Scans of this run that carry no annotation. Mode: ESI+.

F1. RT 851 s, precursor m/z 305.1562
Product m/z & RA \\
155.964 & 1 \\
168.988 & 2 \\
204.178 & 1 \\
302.264 & 1 \\
303.105 & 2 \\
303.144 & 14 \\
305.157 & 100 \\

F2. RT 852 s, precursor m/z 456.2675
Product m/z & RA \\
191.091 & 7 \\
210.094 & 11 \\
234.208 & 10 \\
243.120 & 10 \\
243.149 & 8 \\
277.218 & 8 \\
326.205 & 10 \\
377.205 & 8 \\
389.221 & 22 \\
410.128 & 7 \\
445.274 & 9 \\
451.707 & 8 \\
453.306 & 9 \\
456.269 & 100 \\

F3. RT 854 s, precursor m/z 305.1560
Product m/z & RA \\
80.949 & 2 \\
85.998 & 2 \\
92.984 & 2 \\
133.106 & 3 \\
168.038 & 1 \\
212.240 & 3 \\
269.075 & 2 \\
303.143 & 11 \\
303.310 & 2 \\
305.155 & 100 \\

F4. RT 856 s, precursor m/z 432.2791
Product m/z & RA \\
87.044 & 27 \\
89.063 & 17 \\
90.976 & 21 \\
133.083 & 22 \\
158.964 & 28 \\
162.994 & 22 \\
177.104 & 16 \\
226.951 & 22 \\
252.874 & 16 \\
294.940 & 24 \\
305.162 & 16 \\
415.255 & 100 \\
416.259 & 15 \\
432.281 & 55 \\

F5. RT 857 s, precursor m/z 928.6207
Product m/z & RA \\
89.061 & 17 \\
90.063 & 7 \\
133.086 & 9 \\
175.109 & 6 \\
177.124 & 6 \\
233.190 & 19 \\
312.296 & 7 \\
397.246 & 6 \\
669.435 & 8 \\
757.468 & 48 \\
758.470 & 15 \\
801.504 & 8 \\
911.576 & 14 \\
928.617 & 100 \\

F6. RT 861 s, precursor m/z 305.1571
Product m/z & RA \\
181.051 & 2 \\
190.024 & 2 \\
213.240 & 3 \\
243.940 & 2 \\
289.160 & 2 \\
303.144 & 11 \\
305.157 & 100 \\

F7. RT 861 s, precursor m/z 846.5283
Product m/z & RA \\
234.196 & 3 \\
243.117 & 3 \\
246.111 & 3 \\
311.295 & 14 \\
507.288 & 3 \\
625.399 & 3 \\
713.445 & 12 \\
714.453 & 7 \\
842.565 & 10 \\
842.663 & 5 \\
843.580 & 4 \\
843.671 & 6 \\
844.514 & 3 \\
846.529 & 100 \\

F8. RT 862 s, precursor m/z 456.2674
Product m/z & RA \\
166.091 & 8 \\
167.095 & 6 \\
227.133 & 6 \\
282.179 & 6 \\
305.190 & 5 \\
315.180 & 5 \\
320.966 & 5 \\
323.921 & 6 \\
326.204 & 5 \\
436.213 & 5 \\
443.253 & 8 \\
445.275 & 7 \\
454.243 & 5 \\
456.271 & 100 \\

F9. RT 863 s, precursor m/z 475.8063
Product m/z & RA \\
89.059 & 100 \\
133.083 & 52 \\
144.075 & 29 \\
147.085 & 23 \\
188.103 & 27 \\
210.115 & 38 \\
221.143 & 22 \\
304.195 & 26 \\
411.230 & 46 \\
411.744 & 24 \\
459.278 & 73 \\
467.797 & 46 \\
473.317 & 25 \\
475.804 & 48 \\

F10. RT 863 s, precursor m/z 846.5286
Product m/z & RA \\
199.093 & 3 \\
277.213 & 4 \\
311.297 & 4 \\
312.299 & 3 \\
331.175 & 6 \\
419.227 & 3 \\
507.277 & 3 \\
581.371 & 3 \\
713.451 & 15 \\
714.448 & 6 \\
825.570 & 4 \\
842.587 & 13 \\
843.588 & 3 \\
846.526 & 100 \\

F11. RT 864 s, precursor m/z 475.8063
Product m/z & RA \\
89.059 & 100 \\
133.086 & 97 \\
165.093 & 31 \\
177.110 & 35 \\
210.115 & 57 \\
232.132 & 31 \\
254.145 & 40 \\
408.758 & 32 \\
409.259 & 46 \\
411.231 & 89 \\
411.739 & 32 \\
459.275 & 76 \\
464.819 & 36 \\
467.297 & 34 \\

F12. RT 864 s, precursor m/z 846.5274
Product m/z & RA \\
121.065 & 5 \\
183.097 & 4 \\
199.094 & 5 \\
243.122 & 4 \\
277.221 & 4 \\
287.145 & 3 \\
311.307 & 6 \\
435.220 & 4 \\
611.318 & 5 \\
713.447 & 14 \\
714.445 & 3 \\
825.550 & 5 \\
842.575 & 13 \\
846.532 & 100 \\

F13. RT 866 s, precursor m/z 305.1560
Product m/z & RA \\
158.963 & 2 \\
161.137 & 1 \\
212.242 & 2 \\
285.117 & 1 \\
303.139 & 7 \\
305.156 & 100 \\

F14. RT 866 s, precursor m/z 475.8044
Product m/z & RA \\
89.060 & 69 \\
133.081 & 64 \\
177.111 & 47 \\
188.103 & 37 \\
233.187 & 44 \\
277.219 & 42 \\
304.697 & 37 \\
326.209 & 32 \\
409.248 & 41 \\
411.235 & 82 \\
411.729 & 43 \\
459.277 & 100 \\
467.292 & 88 \\
467.796 & 44 \\

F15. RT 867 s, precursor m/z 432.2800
Product m/z & RA \\
89.059 & 56 \\
90.976 & 77 \\
133.086 & 77 \\
158.967 & 44 \\
177.111 & 50 \\
221.133 & 38 \\
226.952 & 100 \\
304.212 & 27 \\
326.212 & 21 \\
363.172 & 32 \\
367.206 & 35 \\
415.258 & 86 \\
416.259 & 47 \\
432.285 & 71 \\

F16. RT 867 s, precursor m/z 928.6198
Product m/z & RA \\
89.060 & 15 \\
133.087 & 11 \\
147.081 & 9 \\
158.962 & 8 \\
165.087 & 5 \\
175.096 & 5 \\
177.106 & 6 \\
233.191 & 13 \\
259.206 & 7 \\
277.210 & 13 \\
669.417 & 10 \\
757.467 & 13 \\
758.476 & 5 \\
928.623 & 100 \\

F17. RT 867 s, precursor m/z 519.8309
Product m/z & RA \\
89.060 & 68 \\
121.062 & 54 \\
133.087 & 49 \\
166.089 & 52 \\
177.112 & 44 \\
254.138 & 38 \\
452.777 & 55 \\
503.304 & 53 \\
508.847 & 100 \\
509.336 & 55 \\
511.313 & 46 \\
516.790 & 35 \\
517.354 & 63 \\
519.837 & 72 \\

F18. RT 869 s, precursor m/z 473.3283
Product m/z & RA \\
89.060 & 66 \\
121.066 & 60 \\
133.087 & 58 \\
147.077 & 46 \\
177.110 & 100 \\
200.952 & 47 \\
233.189 & 82 \\
277.219 & 49 \\
315.187 & 47 \\
408.748 & 58 \\
411.225 & 49 \\
464.811 & 48 \\
465.319 & 48 \\
471.335 & 91 \\

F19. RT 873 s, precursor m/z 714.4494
Product m/z & RA \\
199.094 & 3 \\
215.088 & 2 \\
287.143 & 1 \\
303.142 & 2 \\
347.166 & 1 \\
375.197 & 2 \\
391.192 & 3 \\
463.253 & 2 \\
479.246 & 3 \\
601.319 & 2 \\
710.492 & 2 \\
711.497 & 2 \\
714.449 & 100 \\

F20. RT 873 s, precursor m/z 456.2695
Product m/z & RA \\
89.060 & 9 \\
113.135 & 5 \\
121.064 & 6 \\
166.090 & 9 \\
233.189 & 4 \\
243.117 & 5 \\
276.154 & 4 \\
277.217 & 5 \\
326.213 & 8 \\
363.177 & 4 \\
389.225 & 10 \\
445.282 & 10 \\
454.218 & 5 \\
456.269 & 100 \\

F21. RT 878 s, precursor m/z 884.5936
Product m/z & RA \\
128.953 & 4 \\
133.082 & 5 \\
149.101 & 6 \\
177.105 & 4 \\
226.947 & 4 \\
233.193 & 15 \\
247.208 & 5 \\
277.215 & 19 \\
306.890 & 6 \\
532.057 & 5 \\
867.558 & 6 \\
868.573 & 4 \\
869.589 & 4 \\
884.592 & 100 \\

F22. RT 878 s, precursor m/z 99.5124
Product m/z & RA \\
74.940 & 12 \\
79.002 & 20 \\
88.004 & 42 \\
94.953 & 11 \\
97.009 & 100 \\
98.008 & 12 \\

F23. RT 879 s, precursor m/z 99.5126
Product m/z & RA \\
88.005 & 18 \\
89.002 & 6 \\
97.010 & 100 \\
98.007 & 33 \\

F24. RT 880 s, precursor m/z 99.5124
Product m/z & RA \\
88.003 & 40 \\
89.003 & 18 \\
97.010 & 100 \\
98.007 & 20 \\

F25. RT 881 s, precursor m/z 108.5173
Product m/z & RA \\
74.998 & 11 \\
77.999 & 7 \\
86.006 & 11 \\
87.005 & 100 \\
94.012 & 12 \\
96.010 & 69 \\
96.125 & 8 \\
97.007 & 9 \\
97.948 & 7 \\
97.989 & 11 \\
98.014 & 37 \\
104.930 & 7 \\
105.002 & 7 \\
106.018 & 23 \\

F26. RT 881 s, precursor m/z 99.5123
Product m/z & RA \\
87.004 & 81 \\
88.002 & 30 \\
88.030 & 6 \\
89.003 & 8 \\
94.032 & 7 \\
96.008 & 25 \\
97.009 & 100 \\
98.007 & 27 \\

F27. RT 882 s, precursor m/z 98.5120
Product m/z & RA \\
87.005 & 81 \\
88.004 & 12 \\
96.009 & 100 \\
96.054 & 6 \\
97.009 & 34 \\

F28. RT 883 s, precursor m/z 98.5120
Product m/z & RA \\
77.999 & 4 \\
87.004 & 100 \\
95.015 & 4 \\
96.009 & 99 \\
97.010 & 32 \\

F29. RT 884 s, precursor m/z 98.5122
Product m/z & RA \\
87.004 & 100 \\
88.006 & 9 \\
96.009 & 100 \\
97.010 & 31 \\

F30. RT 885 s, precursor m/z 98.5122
Product m/z & RA \\
78.070 & 5 \\
87.005 & 99 \\
88.003 & 4 \\
88.023 & 6 \\
95.011 & 6 \\
96.010 & 100 \\
97.010 & 8 \\

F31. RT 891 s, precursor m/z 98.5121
Product m/z & RA \\
87.004 & 100 \\
96.009 & 99 \\
97.009 & 9 \\

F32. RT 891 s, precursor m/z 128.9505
Product m/z & RA \\
84.067 & 31 \\
84.955 & 13 \\
88.962 & 13 \\
90.948 & 19 \\
117.934 & 17 \\
118.941 & 16 \\
119.973 & 20 \\
125.963 & 13 \\
126.965 & 17 \\
128.952 & 100 \\

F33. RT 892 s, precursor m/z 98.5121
Product m/z & RA \\
87.004 & 80 \\
96.009 & 100 \\

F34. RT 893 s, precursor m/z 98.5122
Product m/z & RA \\
87.004 & 100 \\
90.948 & 9 \\
96.009 & 88 \\
97.008 & 7 \\

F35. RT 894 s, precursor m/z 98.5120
Product m/z & RA \\
87.005 & 100 \\
96.009 & 70 \\

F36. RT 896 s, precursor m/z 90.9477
Product m/z & RA \\
79.001 & 9 \\
79.019 & 10 \\
87.004 & 100 \\
87.077 & 5 \\
88.005 & 24 \\
88.026 & 16 \\
88.125 & 10 \\
89.003 & 7 \\
90.948 & 9 \\

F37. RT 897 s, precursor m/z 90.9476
Product m/z & RA \\
87.004 & 100 \\
87.028 & 6 \\
88.005 & 21 \\
88.024 & 46 \\
90.948 & 7 \\

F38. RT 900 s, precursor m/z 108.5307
Product m/z & RA \\
86.008 & 13 \\
86.915 & 11 \\
87.004 & 100 \\
90.949 & 39 \\
96.010 & 75 \\
97.952 & 10 \\
99.949 & 42 \\
100.947 & 10 \\

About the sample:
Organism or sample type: Citrus sinensis
Instrument: maXis 4G
Material: leaf
Extract: ethanol (100%)
Project: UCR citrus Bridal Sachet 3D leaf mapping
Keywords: citrus, orange, HLB, greening, leaf
